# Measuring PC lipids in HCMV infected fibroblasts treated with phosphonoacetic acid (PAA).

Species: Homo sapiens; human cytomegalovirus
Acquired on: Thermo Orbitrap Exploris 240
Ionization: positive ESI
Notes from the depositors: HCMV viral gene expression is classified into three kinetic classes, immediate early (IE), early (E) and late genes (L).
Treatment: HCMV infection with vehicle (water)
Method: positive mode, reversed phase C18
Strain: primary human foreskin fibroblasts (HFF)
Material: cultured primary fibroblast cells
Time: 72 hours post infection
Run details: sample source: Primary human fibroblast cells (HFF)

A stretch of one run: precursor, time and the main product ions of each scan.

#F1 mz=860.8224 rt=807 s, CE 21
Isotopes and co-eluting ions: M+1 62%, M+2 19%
102.1277 : 100
185.1684 : 3
198.1848 : 2
300.8052 : 2
345.7419 : 3
430.7675 : 3
860.8228 : 9

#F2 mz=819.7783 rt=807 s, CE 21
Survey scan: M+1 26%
156.1745 : 37
168.2106 : 15
202.0897 : 21
256.0741 : 18
297.7883 : 16
443.1657 : 15
522.7104 : 15
819.7786 : 100

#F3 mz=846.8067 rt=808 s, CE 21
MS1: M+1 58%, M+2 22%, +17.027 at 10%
90.8703 : 40
184.1701 : 48
211.8142 : 45
250.1099 : 39
373.9891 : 40
403.6732 : 42
464.9737 : 39
476.1591 : 40
499.7809 : 48
517.7612 : 39
535.8086 : 36
795.8347 : 45
846.8103 : 100

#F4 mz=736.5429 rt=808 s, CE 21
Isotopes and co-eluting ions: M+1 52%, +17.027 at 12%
307.7625 : 3
343.3675 : 3
495.2677 : 5
532.5413 : 3
551.3277 : 11
595.6202 : 3
607.3911 : 11
618.8458 : 3
663.4543 : 13
736.5427 : 100

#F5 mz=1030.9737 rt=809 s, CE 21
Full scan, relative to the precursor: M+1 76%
179.1041 : 7
389.4341 : 9
445.3317 : 8
469.0297 : 9
514.4027 : 9
878.7612 : 8
1030.9714 : 100

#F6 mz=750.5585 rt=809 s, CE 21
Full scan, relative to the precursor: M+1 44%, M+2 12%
88.1120 : 100
750.5585 : 57

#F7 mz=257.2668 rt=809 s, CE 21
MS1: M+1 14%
80.9472 : 1
98.9739 : 1
125.1074 : 1
133.9806 : 1
194.0096 : 1
195.0129 : 3
237.0543 : 1
257.2668 : 100

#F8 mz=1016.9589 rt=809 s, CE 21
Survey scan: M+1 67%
512.0395 : 8
606.5762 : 9
807.5816 : 8
1016.9638 : 100

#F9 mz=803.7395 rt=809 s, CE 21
301.1413 : 2
413.2659 : 100
414.2703 : 8

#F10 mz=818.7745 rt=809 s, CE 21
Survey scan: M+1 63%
107.0269 : 66
159.0912 : 69
333.3689 : 71
413.2679 : 100
539.4543 : 77

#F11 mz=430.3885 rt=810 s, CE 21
60.0809 : 9
64.9775 : 12
68.8840 : 3
98.9842 : 4
158.9640 : 100
296.2114 : 3
297.9793 : 3
341.3003 : 3
430.3883 : 7

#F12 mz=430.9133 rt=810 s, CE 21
59.0763 : 3
60.0809 : 10
64.9774 : 15
78.0760 : 3
79.0459 : 3
98.9842 : 6
104.8685 : 3
113.8862 : 3
136.9666 : 3
158.9640 : 100
208.9536 : 4
223.0443 : 3
260.0345 : 3
271.7854 : 3
294.9398 : 3
410.8134 : 3
430.9160 : 16

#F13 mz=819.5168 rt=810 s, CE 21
99.0492 : 100
103.9615 : 86
150.8829 : 84
178.7832 : 86
188.8051 : 93
278.9270 : 85
391.7716 : 93
429.2382 : 98
635.0721 : 97

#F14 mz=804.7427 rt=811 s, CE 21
142.1591 : 16
163.9810 : 4
183.9409 : 3
301.1412 : 3
348.6901 : 4
409.2524 : 3
413.2663 : 89
414.2697 : 100

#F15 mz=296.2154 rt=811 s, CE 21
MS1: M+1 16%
125.1073 : 24
207.1856 : 46
296.2155 : 100

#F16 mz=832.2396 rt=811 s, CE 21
170.1904 : 12
188.7939 : 7
239.0956 : 8
281.0508 : 9
299.0625 : 17
355.0699 : 60
384.3009 : 6
415.0379 : 12
417.7023 : 6
511.7590 : 7
609.8818 : 8
664.8282 : 7
806.2573 : 8
832.2391 : 100

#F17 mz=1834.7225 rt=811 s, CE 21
163.0990 : 80
175.1806 : 78
307.4345 : 83
554.4725 : 88
798.2107 : 77
874.0553 : 100

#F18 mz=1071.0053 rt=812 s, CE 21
179.0609 : 7
334.6783 : 8
391.7333 : 7
625.1158 : 9
1071.0052 : 100

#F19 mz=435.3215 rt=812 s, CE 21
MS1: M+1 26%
69.9726 : 45
85.9801 : 42
160.1410 : 36
303.6830 : 37
310.9695 : 38
435.3256 : 100

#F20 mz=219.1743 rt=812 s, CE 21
55.9529 : 2
74.0866 : 2
203.1426 : 2
210.1115 : 2
211.8266 : 2
219.1742 : 100

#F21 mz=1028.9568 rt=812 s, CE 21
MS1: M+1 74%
126.1455 : 5
127.0183 : 4
308.0766 : 4
430.3717 : 4
634.3246 : 5
720.3633 : 4
815.6727 : 5
1028.9608 : 100

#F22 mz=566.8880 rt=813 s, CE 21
102.1279 : 29
139.0125 : 32
158.9642 : 100
209.0250 : 27
281.2943 : 36
282.2795 : 64
282.2979 : 48
283.2829 : 42
287.1122 : 32
299.3045 : 30
309.3272 : 32
310.3107 : 56
310.3304 : 45
311.3139 : 78
328.3410 : 40
430.9136 : 68

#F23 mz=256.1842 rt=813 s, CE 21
88.0758 : 1
125.1072 : 1
194.0092 : 4
256.1839 : 100

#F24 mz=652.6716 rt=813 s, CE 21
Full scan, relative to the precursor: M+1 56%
88.1120 : 100
90.8975 : 6
159.1921 : 7
229.0319 : 8
269.0482 : 6
417.4384 : 8
488.8459 : 7
565.5684 : 9
596.8948 : 7
614.0410 : 7
652.6705 : 39

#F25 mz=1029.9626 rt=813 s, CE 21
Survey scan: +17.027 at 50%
116.8350 : 93
143.9505 : 85
239.1367 : 77
398.7771 : 81
422.0229 : 100
592.8628 : 98
616.2751 : 85

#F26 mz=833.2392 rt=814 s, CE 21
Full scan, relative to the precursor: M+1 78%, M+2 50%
124.9478 : 6
158.9647 : 8
170.1543 : 9
210.1498 : 7
296.2206 : 6
299.0616 : 10
340.7094 : 6
341.7312 : 7
355.0699 : 33
356.0712 : 17
415.0349 : 9
455.8954 : 6
534.6088 : 8
764.1557 : 7
833.2410 : 100

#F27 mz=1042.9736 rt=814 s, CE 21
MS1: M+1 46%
227.2281 : 16
328.1085 : 14
347.9079 : 15
426.0413 : 16
476.1024 : 19
929.7542 : 19
1042.9796 : 100

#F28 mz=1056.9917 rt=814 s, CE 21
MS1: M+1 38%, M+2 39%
249.1137 : 19
250.0912 : 19
284.2141 : 18
390.8251 : 22
473.9694 : 19
935.6705 : 24
1017.6883 : 20
1056.9783 : 100

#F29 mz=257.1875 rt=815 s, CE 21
73.0076 : 1
165.8904 : 1
194.0095 : 1
195.0126 : 4
196.0060 : 2
257.1875 : 100

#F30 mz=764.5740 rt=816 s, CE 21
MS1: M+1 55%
102.1277 : 100
764.5740 : 36

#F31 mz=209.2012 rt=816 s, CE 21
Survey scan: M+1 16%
149.0233 : 5
167.0339 : 1
209.2011 : 100

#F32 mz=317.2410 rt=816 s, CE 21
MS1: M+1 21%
78.0228 : 10
102.1276 : 100
164.9234 : 8
189.1745 : 9
199.0574 : 10
204.0418 : 10

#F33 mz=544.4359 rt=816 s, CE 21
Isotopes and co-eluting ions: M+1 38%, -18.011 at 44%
70.9472 : 45
73.0644 : 50
127.8351 : 41
150.8342 : 39
154.1592 : 42
158.9640 : 73
203.1292 : 42
203.2213 : 48
227.0837 : 100
307.3249 : 45
458.1288 : 48

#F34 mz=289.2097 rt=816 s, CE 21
59.6480 : 13
85.9893 : 12
88.1121 : 100
284.7202 : 16

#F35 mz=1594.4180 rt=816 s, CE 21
220.9078 : 86
255.4159 : 76
289.0649 : 72
308.1889 : 87
311.9653 : 81
732.9896 : 90
824.0967 : 94
902.9227 : 83
930.3104 : 100
999.3787 : 92
1102.6346 : 80
1114.4056 : 81
1288.1744 : 87

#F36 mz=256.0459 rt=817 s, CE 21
88.0756 : 8
194.0093 : 60
256.0461 : 100

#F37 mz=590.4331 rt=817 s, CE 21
90.1247 : 14
98.9073 : 14
102.1278 : 100
136.0919 : 13
151.0913 : 14
171.1981 : 15
216.8240 : 12
335.9517 : 13
488.8425 : 15
492.1127 : 16
590.4333 : 32

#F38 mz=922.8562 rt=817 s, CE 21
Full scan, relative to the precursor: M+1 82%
106.1273 : 5
129.8379 : 7
147.1172 : 6
154.9367 : 6
175.1480 : 6
243.2125 : 5
249.2172 : 6
255.7589 : 5
285.2572 : 6
367.3355 : 9
600.1013 : 5
623.5761 : 100
624.5786 : 12
649.5916 : 43
922.8643 : 33

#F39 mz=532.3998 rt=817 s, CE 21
65.0545 : 29
86.8712 : 28
122.9458 : 29
142.1228 : 100
144.0423 : 26
177.2141 : 28

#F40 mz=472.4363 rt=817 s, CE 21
65.0858 : 34
70.0936 : 37
102.1279 : 100
183.0353 : 39
184.1255 : 36
369.8067 : 35
417.1229 : 37
444.4310 : 44

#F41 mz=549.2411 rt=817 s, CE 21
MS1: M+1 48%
129.8246 : 61
342.2470 : 55
356.0307 : 65
413.2672 : 100
446.8416 : 76

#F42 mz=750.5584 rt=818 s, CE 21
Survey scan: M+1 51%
88.1120 : 100
750.5583 : 57

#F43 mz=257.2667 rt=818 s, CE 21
50.9894 : 1
61.0792 : 1
76.9173 : 1
93.8657 : 1
148.8595 : 1
195.0125 : 3
196.0054 : 1
257.2669 : 100

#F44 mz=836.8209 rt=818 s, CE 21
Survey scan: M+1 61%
102.1277 : 100
106.0372 : 3
106.0894 : 3
113.9865 : 3
137.9463 : 3
156.1388 : 4
203.0858 : 13
283.2096 : 3
354.9862 : 3
820.6480 : 3

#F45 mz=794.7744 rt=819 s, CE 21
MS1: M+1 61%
132.1381 : 24
148.9010 : 19
232.9563 : 20
249.1574 : 22
332.6975 : 21
537.2262 : 21
794.7744 : 100

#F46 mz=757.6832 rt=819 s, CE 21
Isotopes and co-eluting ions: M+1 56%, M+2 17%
149.0451 : 1
221.0839 : 1
239.0962 : 1
281.0514 : 2
299.0617 : 3
341.0171 : 1
355.0700 : 2
359.0282 : 1
369.3514 : 1
389.3390 : 9
415.0356 : 2
429.0894 : 1
503.1078 : 1
757.6829 : 100

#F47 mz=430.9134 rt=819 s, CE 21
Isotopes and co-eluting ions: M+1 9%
53.9931 : 3
60.0809 : 8
64.9775 : 11
98.9845 : 4
114.9659 : 3
117.0639 : 3
132.1474 : 3
158.9641 : 100
194.8845 : 3
311.2954 : 4
366.2967 : 3
430.9149 : 17

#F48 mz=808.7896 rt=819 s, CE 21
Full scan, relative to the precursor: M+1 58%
88.1088 : 48
184.2335 : 44
234.9324 : 39
351.1448 : 47
534.0065 : 40
555.4855 : 43
615.4946 : 50
735.4011 : 45
777.1885 : 47
808.7953 : 100

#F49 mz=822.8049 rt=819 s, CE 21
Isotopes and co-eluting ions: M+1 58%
88.1121 : 100
99.0227 : 3
142.1228 : 4
201.7958 : 3
327.3751 : 3
395.7504 : 3
452.4656 : 3
561.3588 : 3
822.8143 : 3

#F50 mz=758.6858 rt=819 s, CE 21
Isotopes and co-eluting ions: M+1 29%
149.0446 : 3
184.0733 : 1
196.2371 : 1
221.0843 : 1
225.0424 : 1
239.0945 : 1
281.0503 : 3
299.0612 : 5
300.0634 : 1
341.0181 : 2
355.0695 : 2
356.0710 : 1
359.0279 : 3
363.7714 : 1
370.3569 : 1
383.9924 : 1
389.3384 : 5
390.3420 : 5
415.0367 : 3
416.0382 : 1
429.0880 : 2
430.0877 : 1
503.1066 : 2
504.1080 : 1
758.6857 : 100

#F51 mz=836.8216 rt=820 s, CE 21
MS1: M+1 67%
89.1081 : 7
102.1277 : 100
103.1312 : 23
148.9208 : 7
158.9640 : 21
359.7075 : 7
375.9500 : 8
430.9149 : 14
522.5458 : 7
592.1349 : 8
667.9048 : 7
